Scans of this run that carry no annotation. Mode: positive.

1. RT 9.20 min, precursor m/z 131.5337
Product m/z	99.5136	108.5207	121.9657	124.9670
Relative	100	35	42	5

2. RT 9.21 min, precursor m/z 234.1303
Product m/z	169.9485	179.3459	188.1325
Relative	66	20	100

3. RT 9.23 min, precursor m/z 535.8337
Product m/z	98.9794	140.9937	228.1222	281.2943	282.2792	283.2887	299.3052	318.7953	363.7911	379.7688	408.0043	408.7835	451.7957	453.7778	469.7924	471.7947	489.8026	494.8137
Relative	24	15	15	15	100	15	16	43	18	19	15	71	23	14	14	36	34	14

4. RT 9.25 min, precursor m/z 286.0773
Product m/z	125.1480	149.1356	163.1120	163.1457	192.8703	202.8595	204.9610	217.8906	220.8667	228.1230	229.1260	243.1196	261.8922	263.8925	270.1762	279.9149	284.2148	284.2773
Relative	11	12	10	8	12	11	15	7	11	100	6	10	25	7	5	12	10	10

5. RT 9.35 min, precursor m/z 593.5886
Product m/z	228.1209	281.2965	282.2709	309.3285	310.3103	310.9275	311.3159	320.0129	327.2995	327.3372	338.3474	355.0725	390.0866	421.2257	422.9623	551.5030	590.4417	593.5962
Relative	16	13	11	35	100	10	38	15	11	71	18	15	11	13	13	10	10	95

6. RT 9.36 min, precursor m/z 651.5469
Product m/z	161.9949	229.1264	237.0842	269.2521	299.3041	316.9318	399.2135	413.2896	461.0835	496.9891	529.1140	559.9190	563.8179	575.7252	591.0764	611.9813	619.0101	651.5501
Relative	7	5	5	9	4	6	7	7	5	9	4	7	7	6	7	6	5	100

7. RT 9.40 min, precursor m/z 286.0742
Product m/z	98.8680	116.9728	136.0866	136.8665	157.0609	195.8699	200.9304	214.0116	228.1229	229.1227	230.8673	230.8938	237.9305	245.8778	251.1234	258.8965	261.8948	263.8894
Relative	2	6	5	3	10	6	8	6	100	4	6	8	11	17	8	7	16	14

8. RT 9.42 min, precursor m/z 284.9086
Product m/z	80.9508	115.9618	139.9867	215.8897	217.8861	220.8682	228.1219	230.8577	231.8695	241.1178	243.8838	244.1367	258.1962	261.8896	269.0984	284.9082
Relative	25	52	33	33	23	13	100	18	23	27	19	4	6	22	27	33

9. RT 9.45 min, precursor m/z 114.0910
Product m/z	113.0712	114.0926
Relative	39	100

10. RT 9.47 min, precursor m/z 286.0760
Product m/z	179.1037	184.0851	202.9665	212.0745	215.8931	228.1185	229.1383	230.8639	233.9036	243.1353	243.8832	244.8885	257.9132	261.8984	263.8992	269.2499	279.8966	284.2955
Relative	18	13	16	13	15	100	19	31	14	13	13	20	14	14	15	15	18	20

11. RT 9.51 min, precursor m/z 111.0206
Product m/z	88.0046	88.9991	97.0107
Relative	82	28	100

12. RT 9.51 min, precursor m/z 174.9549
Product m/z	133.9299	134.9306	135.9272	151.9409	153.9293
Relative	100	14	10	32	19

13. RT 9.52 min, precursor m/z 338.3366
Product m/z	121.1019	181.1598	188.9987	217.0480	226.2167	232.0416	259.0257	262.0679	262.1010	271.8789	281.0454	288.0505	293.1546	298.0448	321.0091	321.0963	321.3148	338.3393
Relative	13	11	17	8	22	12	18	14	11	8	9	15	11	6	8	10	19	100

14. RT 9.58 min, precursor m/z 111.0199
Product m/z	78.0035	90.5088	91.5068	97.2147	99.5140	100.5103	108.5186	111.0197
Relative	27	67	8	5	100	18	52	54

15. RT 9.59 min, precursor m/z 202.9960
Product m/z	130.9435	133.9726	143.9719	156.9886	161.9695	163.9878	179.9806	181.9748
Relative	23	14	8	26	28	22	100	20

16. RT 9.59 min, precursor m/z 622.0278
Product m/z	119.9555	180.9770	189.9482	210.0817	222.9724	262.1951	276.1356	308.9277	320.2065	391.0222	398.1129	437.3488	511.4545	555.9509	561.1416	620.3069	620.4236	622.0326
Relative	20	28	16	20	17	16	16	18	16	18	17	20	15	16	19	17	18	100

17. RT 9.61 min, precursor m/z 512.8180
Product m/z	122.9359	228.1164	253.2725	254.2481	255.2572	263.0591	282.2802	283.2797	287.1833	318.7885	368.1722	375.9426	419.0809	469.3833	469.8036	495.3955	510.4899	511.2519
Relative	22	38	33	19	34	18	100	33	34	30	35	28	32	20	35	22	23	35

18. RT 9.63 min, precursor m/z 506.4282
Product m/z	127.1414	131.9993	134.0411	183.2087	187.9820	254.2453	265.1920	282.2751	298.0456	304.0247	354.1478	401.9671	424.3607	447.3814	449.8010	468.1848	469.2074	488.4028
Relative	26	25	25	96	25	23	100	48	24	27	22	20	27	31	23	20	28	21

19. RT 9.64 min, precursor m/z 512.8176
Product m/z	201.8015	226.2218	240.1755	254.2433	255.2463	272.2710	282.2792	283.2820	284.3018	301.0463	362.9948	379.7845	409.1333	469.3734	471.2192	471.8083	509.5140	510.5037
Relative	19	22	21	31	19	24	100	50	37	19	21	20	22	33	22	22	26	81

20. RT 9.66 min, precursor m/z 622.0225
Product m/z	174.0906	206.1458	221.1570	248.9099	266.2487	289.9378	298.0399	349.9889	371.9812	383.0142	466.0370	477.9941	495.1814	506.0091	540.0079	578.3318	619.4742	622.0255
Relative	12	9	8	11	14	9	12	11	9	11	12	8	10	10	13	9	12	100

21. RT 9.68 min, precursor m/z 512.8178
Product m/z	173.0785	250.8987	318.7960	319.3122	363.7844	377.8059	402.7977	431.1703	447.9871	451.9317	453.7723	469.0995	469.8915	472.3179	489.7981	494.3143	507.7939	510.4992
Relative	39	36	32	44	34	60	39	65	40	32	35	38	34	35	32	33	32	100

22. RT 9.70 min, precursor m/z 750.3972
Product m/z	253.0690	387.2074	441.2991	471.1465	473.1491	487.1772	653.3326	655.3195	693.3498	694.3558	695.3542	696.3496	709.3010	709.3784	710.3859	711.3807	712.3804	713.3839
Relative	3	3	3	7	3	5	4	4	24	8	7	4	3	100	50	61	21	4

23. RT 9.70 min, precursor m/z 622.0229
Product m/z	117.9580	119.9569	126.1020	228.0142	228.1156	228.9052	245.9307	248.9155	272.7606	282.2756	351.9594	355.3677	473.3679	554.0891	584.1567	585.0019	599.8852	622.0297
Relative	15	16	17	21	40	25	18	19	20	22	17	16	15	21	20	17	23	100

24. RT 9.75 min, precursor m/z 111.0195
Product m/z	90.5068	99.5126	111.0184
Relative	58	41	100

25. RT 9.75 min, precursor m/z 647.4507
Product m/z	117.9595	185.0856	189.9515	211.0558	228.1280	235.0510	331.1700	347.1734	348.1782	383.3359	403.2560	425.0519	439.9162	441.2926	443.3048	474.1245	564.5231	645.5553
Relative	24	27	32	33	24	100	32	62	43	25	27	43	25	77	31	44	29	33

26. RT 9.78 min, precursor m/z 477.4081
Product m/z	98.9832	101.0728	121.0152	127.1504	153.0057	197.0822	200.0018	223.0611	228.1178	251.0768	253.0426	278.0547	310.0620	311.2036	320.0190	374.9964	436.9700	452.0776
Relative	100	23	19	15	15	14	18	17	21	16	16	16	14	15	37	13	14	15

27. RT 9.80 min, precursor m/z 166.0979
Product m/z	124.0853	124.9547	130.0470	166.1007
Relative	46	28	5	100

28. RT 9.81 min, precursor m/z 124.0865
Product m/z	102.9626	124.0878
Relative	1	100

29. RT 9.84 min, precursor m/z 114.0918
Product m/z	83.0651	114.0956
Relative	17	100

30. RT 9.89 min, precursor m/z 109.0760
Product m/z	109.0758
Relative	100

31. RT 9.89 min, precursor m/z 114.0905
Product m/z	113.0739	113.1086	114.0918
Relative	21	10	100

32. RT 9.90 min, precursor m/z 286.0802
Product m/z	126.9648	140.9992	163.0876	220.8816	228.1183	229.0599	229.1360	230.0984	230.1259	239.1408	243.8878	245.1556	261.8899	268.7652	269.1402	284.2928
Relative	18	11	23	15	100	8	20	4	21	9	18	15	15	16	11	18

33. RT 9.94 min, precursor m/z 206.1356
Product m/z	105.9557	112.0876	145.0762	146.0672	147.0947	161.0621	164.0954	171.1246	178.1354	182.9999	188.0051	189.0052	189.0896	193.0037	195.9972	206.1356
Relative	13	10	16	11	9	11	15	21	11	32	14	16	10	16	9	100

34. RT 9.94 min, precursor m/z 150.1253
Product m/z	103.8979	122.0952	133.0755	134.0715	136.1003
Relative	25	100	94	97	75

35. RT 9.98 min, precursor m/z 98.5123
Product m/z	74.9393	77.9978	78.9973	79.9981	82.9981	87.0052	88.0049	89.0022	90.0103	91.0110	97.0095
Relative	25	35	13	23	15	100	48	15	15	14	34

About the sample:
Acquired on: maXis
Study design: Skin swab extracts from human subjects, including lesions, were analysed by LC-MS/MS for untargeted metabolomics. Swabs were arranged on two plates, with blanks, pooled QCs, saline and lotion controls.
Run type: blank
Title: skin swabs
